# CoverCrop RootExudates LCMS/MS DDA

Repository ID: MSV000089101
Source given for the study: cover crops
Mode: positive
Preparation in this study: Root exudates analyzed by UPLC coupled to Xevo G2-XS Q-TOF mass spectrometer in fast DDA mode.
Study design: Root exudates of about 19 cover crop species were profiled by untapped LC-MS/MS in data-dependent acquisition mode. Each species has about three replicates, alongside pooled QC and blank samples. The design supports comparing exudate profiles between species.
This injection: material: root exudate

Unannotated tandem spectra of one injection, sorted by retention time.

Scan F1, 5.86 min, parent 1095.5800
151.064 100
151.078 23
819.533 21
489.354 19
488.341 18
615.362 17
1005.035 15
814.806 12
930.386 12
493.194 12
965.590 11
264.178 11
732.126 11
152.062 11
541.126 10
1078.474 10
1087.292 10
105.064 10

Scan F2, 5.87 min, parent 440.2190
205.124 100
217.125 82
301.218 76
283.205 65
114.092 44
319.231 20
187.112 18
309.194 17
191.116 14
257.190 13
296.245 13
302.234 12
405.257 12
173.098 12
123.116 11
109.102 11
302.220 11
145.101 10

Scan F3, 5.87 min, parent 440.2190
301.219 100
217.122 79
205.122 48
114.092 46
283.202 43
199.116 26
217.132 22
283.216 18
213.130 14
405.238 14
302.217 12
187.110 12
259.210 12
175.108 12
206.133 11
319.216 11
319.235 10
255.209 10

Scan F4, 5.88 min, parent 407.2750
114.093 100
196.179 36
155.130 28
367.148 27
213.203 26
337.224 20
140.042 18
93.072 18
326.276 15
337.237 15
161.090 15
148.131 15
230.241 15
389.191 14
166.992 14
228.166 14
359.282 14
376.103 13

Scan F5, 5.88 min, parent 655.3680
469.331 100
487.346 83
151.040 57
488.340 49
470.338 43
223.166 29
205.161 28
425.313 28
451.307 27
175.149 23
411.286 21
531.357 21
617.375 20
637.358 20
518.120 16
451.327 16
502.130 15
393.278 15

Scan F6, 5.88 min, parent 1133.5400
567.211 100
460.800 69
976.849 69
906.162 68
253.085 65
830.632 63
779.259 58
1116.160 58
1116.496 46
1130.068 46
987.451 42
1088.252 37
674.181 35
738.488 35
1125.121 35
641.358 34
1053.105 34
1074.727 32

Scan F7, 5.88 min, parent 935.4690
935.464 100
710.813 5
772.391 2
819.803 2
151.068 2
518.186 2
736.434 2
927.367 2
918.272 2
918.376 2
737.439 2
329.177 2
498.235 2
255.096 2
440.335 1
641.408 1
455.178 1
834.227 1

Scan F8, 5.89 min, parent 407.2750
114.097 100
367.146 74
305.168 39
367.222 31
114.088 28
170.160 27
205.095 26
209.072 26
227.172 26
205.168 23
213.201 22
129.078 22
210.145 22
222.153 22
270.163 22
211.072 21
226.199 21
277.140 21

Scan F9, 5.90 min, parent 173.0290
127.054 100
115.055 56
127.061 28
128.061 15
91.061 14
91.054 14
144.056 11
116.055 10
115.065 9
131.049 7
116.069 5
131.058 5
118.079 5
145.065 4
144.086 4
143.083 4
158.062 4
130.076 4

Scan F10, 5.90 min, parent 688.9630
585.205 100
598.776 90
643.802 69
253.209 67
477.251 64
305.095 63
475.226 55
680.016 55
615.190 54
481.888 52
599.080 48
133.085 46
661.363 46
324.082 45
609.962 45
243.103 43
273.185 43
312.081 43

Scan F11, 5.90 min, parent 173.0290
115.056 100
127.054 100
127.060 42
91.055 35
145.069 15
126.049 10
128.059 10
103.055 9
128.052 8
105.067 8
144.059 8
129.067 7
117.067 6
126.040 6
159.087 6
81.071 6
107.047 6
118.079 5

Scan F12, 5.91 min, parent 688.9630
653.788 100
667.974 100
653.749 79
610.959 60
343.110 55
327.138 47
521.213 41
680.255 36
414.199 36
438.288 35
127.034 33
679.993 32
537.131 31
397.102 30
660.500 30
387.046 28
590.884 28
293.210 27

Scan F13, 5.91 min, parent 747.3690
747.376 100
464.257 3
376.276 2
738.520 2
111.113 2
270.158 2
208.068 1
587.221 1
380.182 1
235.072 1
385.132 1
738.933 1
710.298 1
550.129 1
377.174 1
257.115 1
285.086 1
688.461 1

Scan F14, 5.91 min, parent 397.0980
277.071 100
357.205 77
129.049 47
149.024 26
114.094 23
207.067 21
143.086 19
129.054 17
149.032 15
125.032 14
255.037 13
130.059 11
327.199 10
207.079 10
207.100 10
379.146 10
213.072 9
224.007 9

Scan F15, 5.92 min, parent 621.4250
612.441 100
612.927 92
621.422 85
549.406 83
114.095 73
407.791 67
548.920 64
568.775 56
493.356 44
126.062 38
323.236 37
483.859 34
603.401 34
229.158 33
372.304 30
481.317 30
616.761 29
205.023 28

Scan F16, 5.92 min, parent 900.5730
883.562 100
883.536 67
884.555 51
177.113 42
113.095 32
221.141 27
251.155 23
275.195 23
353.224 18
839.537 18
601.384 17
885.564 17
891.628 16
431.317 16
451.306 16
775.445 16
539.109 15
413.300 15

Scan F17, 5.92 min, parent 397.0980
129.053 100
357.197 96
357.212 41
149.024 41
277.063 33
207.063 27
129.061 26
128.083 26
319.189 16
339.202 16
114.087 14
304.134 13
360.295 13
125.028 13
114.101 13
353.206 12
278.068 11
236.106 11

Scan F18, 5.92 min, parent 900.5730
883.561 100
431.318 45
884.567 40
147.063 28
878.318 25
133.089 22
872.505 19
868.370 17
672.163 16
883.601 15
231.159 13
434.108 13
221.149 12
794.062 12
177.112 12
607.231 12
355.119 12
557.354 12

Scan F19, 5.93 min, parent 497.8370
377.082 100
114.091 48
242.154 22
480.291 21
352.789 19
341.246 19
100.112 19
323.105 18
212.179 16
220.189 15
228.154 13
464.991 12
358.962 11
279.212 10
381.240 10
296.745 10
359.125 10
228.164 10

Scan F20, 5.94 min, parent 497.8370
114.091 100
377.095 60
228.093 38
377.077 34
480.297 31
228.171 23
228.161 23
148.048 20
476.749 19
455.293 18
304.772 17
273.084 16
296.244 15
341.245 15
454.255 15
107.976 14
209.163 14
249.079 13

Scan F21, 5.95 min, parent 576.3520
564.708 100
559.618 52
434.262 51
437.314 41
554.919 41
223.129 40
185.142 37
464.083 37
367.194 32
413.302 32
447.159 32
527.737 32
301.073 31
119.072 31
489.854 31
567.333 31
362.134 30
428.253 30

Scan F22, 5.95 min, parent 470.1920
470.196 100
315.201 82
189.136 65
385.135 62
453.332 59
175.159 55
389.122 53
441.217 51
139.110 47
435.332 46
379.221 42
255.162 39
336.223 39
148.080 37
175.114 37
81.070 36
259.160 36
347.175 35

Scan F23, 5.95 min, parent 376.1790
275.163 100
164.067 58
162.103 51
305.207 51
332.190 43
330.195 42
256.079 39
358.205 37
235.130 36
303.178 36
358.163 35
93.073 34
81.071 33
331.193 33
163.083 33
359.185 32
145.113 31
304.183 31

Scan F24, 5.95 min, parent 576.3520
253.204 100
324.249 70
439.231 54
554.264 51
240.159 50
261.153 48
378.143 46
568.305 43
281.203 41
103.038 40
300.055 40
504.248 37
241.159 36
518.324 36
244.202 33
348.036 33
381.226 33
451.366 33

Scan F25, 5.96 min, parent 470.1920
346.135 100
426.180 75
363.163 72
332.192 65
365.171 65
324.275 62
147.089 61
201.161 58
282.117 58
321.140 58
100.042 56
147.122 56
361.223 56
159.114 50
231.150 47
452.318 47
184.143 44
199.111 42

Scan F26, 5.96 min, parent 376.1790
358.203 100
153.109 68
147.085 50
273.111 47
275.163 45
141.058 43
252.131 41
127.079 40
335.184 40
198.146 38
95.091 34
164.068 33
163.074 32
155.089 31
257.152 31
185.036 30
330.194 30
332.179 30

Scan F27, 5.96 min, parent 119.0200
65.039 100
91.054 95
91.062 21
92.057 9
66.043 8
89.043 8
75.024 7
78.046 6
89.038 6
93.035 5
63.023 5
89.049 5
75.030 4
77.038 3
75.021 3
90.041 3
61.011 2
74.090 2

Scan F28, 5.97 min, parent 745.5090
745.515 100
680.374 2
737.865 2
473.148 2
732.467 1
586.400 1
607.188 1
397.180 1
630.319 1
593.744 1
619.679 1
175.150 1
405.260 1
646.180 1
612.398 1
262.135 1
401.228 1
173.137 1

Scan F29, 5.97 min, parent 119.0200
91.055 100
65.039 68
75.023 14
93.033 7
101.040 7
66.043 6
89.043 6
92.056 4
74.025 4
101.044 4
78.054 4
62.014 3
77.043 3
115.058 3
75.015 2
63.023 2
63.027 2
77.035 2

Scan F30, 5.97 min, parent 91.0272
65.040 100
89.044 35
65.034 18
66.046 15
61.007 13
63.027 13

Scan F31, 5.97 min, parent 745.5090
745.516 100
420.090 3
534.756 2
669.216 1
704.188 1
490.179 1
577.158 1
471.114 1
630.248 1
491.069 1
603.917 1
387.163 1
147.045 1
402.220 1
619.255 1
324.099 1
516.825 1
728.277 1

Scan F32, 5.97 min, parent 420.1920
245.192 100
246.191 35
173.003 29
306.185 25
321.142 24
403.218 24
245.203 24
224.175 22
318.018 22
207.066 22
160.088 20
320.136 20
156.092 19
281.188 19
146.029 19
200.089 19
319.116 19
100.020 18

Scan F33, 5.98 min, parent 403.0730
229.047 100
207.066 92
149.024 87
171.006 29
331.209 19
208.070 11
121.030 9
385.219 7
185.059 7
278.050 7
172.010 7
325.115 6
151.059 5
230.057 5
163.088 5
237.077 5
215.087 4
277.141 4

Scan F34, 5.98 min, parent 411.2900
371.182 100
154.126 27
371.198 26
112.114 18
370.179 17
236.207 14
260.142 13
116.112 12
98.099 11
282.210 10
264.198 10
411.287 9
372.971 9
172.141 8
182.046 7
254.218 7
282.199 7
236.197 7

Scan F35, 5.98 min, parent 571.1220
392.112 100
513.129 95
407.320 92
207.185 73
536.188 68
513.157 67
316.082 65
443.352 63
527.139 61
453.339 58
531.366 53
205.154 52
260.089 49
179.074 48
253.109 47
135.085 46
527.286 44
385.309 42

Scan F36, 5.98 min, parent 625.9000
327.239 100
617.974 86
590.213 59
302.221 57
252.126 53
182.088 51
569.901 51
233.179 43
594.272 41
486.698 39
363.212 36
268.714 34
340.274 34
344.084 34
607.350 34
427.212 32
312.156 31
403.112 31

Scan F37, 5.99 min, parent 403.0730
229.048 100
149.024 68
207.064 43
331.217 32
277.141 19
171.007 18
331.205 17
240.076 11
170.999 10
278.048 10
208.071 9
326.260 9
214.153 9
230.056 8
363.217 8
362.214 7
230.048 7
313.197 7

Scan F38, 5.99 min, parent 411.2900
371.181 100
112.113 51
251.182 27
154.123 27
371.207 23
114.094 20
411.284 17
254.210 16
165.060 15
116.115 15
236.200 15
378.303 14
123.119 13
100.113 13
201.110 12
237.205 11
264.208 11
282.217 11

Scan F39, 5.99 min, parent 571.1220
148.080 100
386.287 97
471.345 94
416.321 78
442.316 67
442.825 64
295.079 63
223.176 61
114.097 56
344.139 56
287.125 55
235.174 48
561.737 48
527.368 47
203.158 45
513.143 45
330.261 44
436.319 44

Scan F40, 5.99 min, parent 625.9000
568.900 100
508.352 63
450.184 43
616.693 41
389.159 36
401.129 36
569.418 32
502.209 32
603.902 32
179.053 30
165.100 30
413.250 28
608.421 28
575.923 28
571.749 27
499.923 25
254.097 25
591.259 23

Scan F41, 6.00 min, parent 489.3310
471.344 100
472.347 53
453.339 34
454.343 26
187.154 24
223.170 20
362.185 16
206.081 14
278.100 14
435.323 13
175.150 13
233.148 12
441.342 12
223.179 11
408.279 11
429.357 11
215.143 11
233.158 10

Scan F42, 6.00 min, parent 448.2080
301.181 100
387.114 46
430.233 42
123.084 40
283.163 32
391.218 27
265.159 26
368.106 25
102.057 24
265.143 23
74.064 22
120.042 22
384.214 21
241.161 18
171.131 17
251.143 17
363.154 16
223.148 16

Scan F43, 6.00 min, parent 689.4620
506.388 100
554.155 85
235.118 61
480.167 61
481.804 57
631.952 57
458.335 54
150.061 49
363.220 46
553.870 46
566.756 46
327.245 44
373.195 44
643.241 44
255.145 40
631.001 40
339.194 39
516.295 39

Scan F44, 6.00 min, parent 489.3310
471.348 100
205.165 48
472.355 36
435.281 30
223.169 27
435.325 26
133.089 25
287.162 24
472.340 22
413.302 20
436.331 18
225.163 17
213.166 15
442.343 15
489.335 15
453.334 15
233.154 15
103.042 14

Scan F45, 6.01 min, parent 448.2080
301.185 100
237.175 67
210.154 52
265.157 50
301.173 47
430.225 42
360.182 41
266.143 37
302.183 37
412.212 37
448.206 37
283.175 34
241.189 31
268.215 31
120.066 29
102.077 29
123.082 29
412.231 29

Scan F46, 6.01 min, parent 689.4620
227.170 100
442.809 65
203.105 64
684.433 57
265.191 55
605.359 55
482.183 49
480.324 48
682.959 48
607.497 46
191.063 45
334.040 45
376.222 45
681.824 42
303.164 41
324.093 41
554.065 41
632.431 41

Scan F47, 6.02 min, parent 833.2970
833.298 100
499.203 5
665.331 4
505.211 3
799.477 3
825.096 3
319.214 3
367.136 2
77.047 2
430.239 2
175.032 2
556.266 2
608.162 2
360.168 2
583.300 2
691.012 2
816.281 2
439.135 1

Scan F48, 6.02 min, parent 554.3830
114.093 100
482.363 32
417.846 31
416.318 27
304.760 24
327.165 24
518.370 21
114.084 21
333.760 21
554.378 20
537.263 19
324.755 18
342.248 17
352.784 17
338.250 17
353.295 17
375.282 15
435.346 15

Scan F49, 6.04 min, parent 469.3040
205.160 100
451.328 67
223.173 60
231.139 43
433.316 42
452.291 42
145.101 32
409.311 30
119.086 28
427.280 28
187.145 27
133.105 27
269.204 23
213.127 22
172.123 21
375.277 20
121.101 19
203.146 19

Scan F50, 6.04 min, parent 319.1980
261.188 100
243.178 25
121.066 19
121.106 13
301.231 12
262.184 12
283.215 12
227.144 8
283.194 8
173.097 8
228.155 8
147.116 7
81.070 7
93.073 7
301.150 7
284.214 7
135.083 6
183.119 6

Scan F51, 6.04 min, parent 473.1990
437.203 100
301.216 43
438.204 34
455.215 31
149.020 30
193.049 29
437.255 24
300.216 22
302.225 20
114.095 20
292.107 19
271.216 19
299.203 18
453.206 18
259.198 18
248.058 16
199.113 15
247.179 15

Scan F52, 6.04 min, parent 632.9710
284.094 100
478.124 64
463.133 36
169.076 35
446.367 35
462.133 33
315.111 31
566.952 25
147.068 23
342.759 22
343.103 21
213.096 20
616.182 20
450.142 19
173.060 18
615.187 18
205.159 18
547.732 18

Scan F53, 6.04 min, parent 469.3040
205.159 100
451.329 100
231.142 78
299.111 65
213.131 63
187.150 45
452.262 41
107.086 40
409.317 39
173.136 37
205.174 34
433.314 32
215.145 30
441.344 30
197.137 29
209.138 28
199.149 27
281.098 27

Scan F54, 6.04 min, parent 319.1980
261.185 100
243.178 37
121.065 29
261.205 22
283.208 20
121.104 18
262.185 17
173.104 16
119.086 15
319.199 14
196.126 11
244.187 9
147.083 9
241.165 8
123.117 8
301.214 8
262.205 8
284.208 7

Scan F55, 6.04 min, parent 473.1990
193.054 100
149.025 99
301.217 30
237.079 26
114.097 23
437.197 23
131.122 19
259.205 17
473.195 17
217.173 15
455.215 15
157.108 15
213.088 14
375.248 14
271.216 13
433.309 13
213.984 13
317.221 13

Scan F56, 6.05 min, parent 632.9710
462.136 100
284.094 85
478.137 57
120.044 35
454.131 32
450.128 32
412.276 31
505.287 29
343.106 27
148.020 27
478.120 26
615.178 25
479.135 25
412.707 23
129.064 22
317.119 22
315.106 21
246.162 20

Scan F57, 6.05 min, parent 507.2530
173.059 100
479.281 38
359.225 22
333.205 20
401.229 11
179.074 10
480.280 10
305.161 8
159.087 8
489.260 7
334.215 7
289.182 7
348.100 7
413.245 6
193.089 6
360.221 6
462.278 6
489.288 6

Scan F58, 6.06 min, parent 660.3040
507.271 100
507.289 63
508.279 36
479.276 20
173.060 18
333.209 12
480.285 10
413.238 7
359.210 5
359.227 4
625.363 3
479.295 3
651.833 3
651.480 2
643.416 2
289.181 2

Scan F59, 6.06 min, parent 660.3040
507.277 100
508.281 47
479.285 23
173.060 19
333.204 9
438.792 8
333.219 8
480.284 7
619.429 6
334.218 5
191.148 4
430.133 3
481.290 3
408.847 3
231.177 3
643.272 3
459.133 3
422.829 2

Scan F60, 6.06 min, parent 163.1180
91.056 100
105.039 38
146.035 35
113.040 34
121.067 29
120.080 27
105.033 15
139.052 15
122.097 14
132.055 14
105.073 14
146.098 13
138.033 12
89.037 12
90.040 12
93.075 12
93.067 11
103.052 11

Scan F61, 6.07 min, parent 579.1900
149.022 100
281.106 49
149.030 26
193.050 23
325.122 18
367.147 16
275.997 13
474.170 12
271.199 12
237.078 11
473.155 11
69.036 11
505.178 10
560.247 10
271.217 9
326.115 9
253.195 9
90.070 8

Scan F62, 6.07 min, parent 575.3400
253.195 100
271.208 50
395.292 32
413.307 17
575.345 17
253.210 13
254.197 8
433.260 6
157.102 5
414.311 5
113.061 4
85.030 4
396.304 4
254.211 4
121.104 4
272.218 3
499.305 3
414.328 3

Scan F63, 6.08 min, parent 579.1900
149.026 100
325.122 35
562.203 24
329.115 19
253.197 16
403.665 15
247.178 15
89.058 14
281.099 13
282.105 13
193.045 13
461.231 13
394.315 12
281.118 11
286.119 11
570.904 11
237.078 10
521.891 10

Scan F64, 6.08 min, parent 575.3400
253.198 100
271.207 23
395.294 18
396.304 12
433.259 8
254.206 7
157.102 7
254.195 6
413.299 6
575.331 6
414.311 5
337.257 4
415.651 4
413.313 3
272.214 3
557.351 3
147.115 3
145.103 2

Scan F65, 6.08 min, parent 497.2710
497.277 100
210.151 36
349.155 21
435.336 19
275.219 19
324.757 18
437.242 18
213.194 16
257.083 16
465.172 15
397.296 14
479.289 13
461.203 13
471.367 12
196.173 12
274.705 12
369.094 12
184.165 11

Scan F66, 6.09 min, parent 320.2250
255.214 100
302.251 95
229.200 60
199.149 25
187.159 22
229.190 22
123.117 22
256.224 22
189.139 22
257.232 20
189.129 19
273.226 19
119.083 16
192.143 13
77.040 13
95.089 13
274.226 13
171.125 12

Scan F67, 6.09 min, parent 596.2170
587.932 100
273.221 70
537.238 61
416.342 54
414.306 54
149.028 48
275.161 48
114.101 45
283.251 45
193.061 43
589.194 43
224.110 42
578.422 42
355.175 40
224.162 36
415.291 36
578.369 35
112.115 34

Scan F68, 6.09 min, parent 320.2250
302.252 100
229.197 86
255.213 49
273.223 46
147.123 40
110.065 18
256.227 17
133.102 17
149.134 17
159.120 16
303.195 15
161.138 15
264.156 15
274.217 14
185.134 14
199.142 14
163.117 14
105.072 13

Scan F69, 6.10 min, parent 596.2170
149.028 100
89.060 94
589.392 83
467.331 75
581.735 70
324.764 67
325.266 62
495.374 62
149.101 61
578.392 52
152.075 51
578.306 44
271.211 43
259.098 42
587.954 42
473.153 41
340.278 39
283.249 36

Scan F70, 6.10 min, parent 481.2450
464.261 100
368.287 96
389.819 80
465.244 78
152.103 55
114.093 53
464.145 49
210.151 45
335.181 43
396.318 43
417.838 43
425.083 43
330.068 42
365.691 41
196.181 39
276.726 39
305.168 39
464.285 39

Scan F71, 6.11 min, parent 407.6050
114.091 100
190.172 42
278.053 40
205.108 38
349.204 32
367.218 32
114.096 29
210.154 28
225.173 26
228.156 26
144.090 25
186.113 25
220.193 25
389.217 25
100.117 24
264.062 24
367.152 24
390.232 20

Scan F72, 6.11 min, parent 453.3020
436.321 100
145.107 90
175.127 90
286.163 74
268.221 72
355.219 57
213.135 56
435.322 56
296.230 50
333.202 47
189.162 46
161.133 44
114.093 43
293.227 42
409.170 42
112.108 39
436.275 39
143.083 37

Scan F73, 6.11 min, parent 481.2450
481.242 100
361.311 39
440.681 36
100.113 33
380.134 33
303.090 31
361.801 30
196.172 29
463.273 28
468.313 28
464.255 27
440.167 26
317.185 23
283.076 22
303.208 22
301.216 21
463.206 20
216.063 19

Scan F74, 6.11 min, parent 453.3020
213.211 100
159.069 43
205.159 43
436.286 41
161.136 39
436.219 39
112.114 34
436.265 34
410.194 33
256.125 33
408.226 33
336.052 32
274.998 30
205.174 29
435.227 29
379.210 28
435.214 27
444.282 27
